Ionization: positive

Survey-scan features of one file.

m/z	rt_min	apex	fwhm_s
95.061	10.94	4.2e5	71
193.131	10.94	1.5e5	20
144.102	10.94	1.4e5	30
338.030	10.94	4.8e4	16
141.051	10.94	3.0e4	38
124.041	10.94	2.9e4	28
166.046	10.94	2.6e4	52
105.066	10.97	6.9e4	313
297.056	10.97	6.3e4	14
172.116	10.97	6.2e4	169
502.002	10.97	4.7e4	12
124.112	10.97	3.0e4	50
320.108	10.97	2.7e4	12
277.031	10.97	2.6e4	16
718.189	10.97	2.5e4	12
142.106	10.97	1.9e4	34
122.081	11.00	5.4e5	78
97.040	11.00	2.8e5	8
124.087	11.00	2.6e5	258
139.075	11.00	8.8e4	32
725.210	11.00	4.9e4	12
166.064	11.00	3.4e4	44
640.077	11.04	3.5e4	12
137.065	11.04	2.6e4	42
252.134	11.04	2.5e4	12
159.076	11.04	1.7e4	10
114.092	11.07	6.1e5	22
140.143	11.07	9.1e4	40
186.149	11.07	3.7e4	125
214.984	11.07	2.1e4	20
606.083	11.10	1.1e5	12
933.406	11.10	3.4e4	20
151.087	11.10	3.2e4	40
125.038	11.10	3.0e4	40
828.253	11.10	2.8e4	26
188.092	11.10	2.1e4	38
141.983	11.10	2.0e4	22
101.108	11.10	1.7e4	10
132.102	11.14	4.3e5	18
255.097	11.14	3.5e5	28
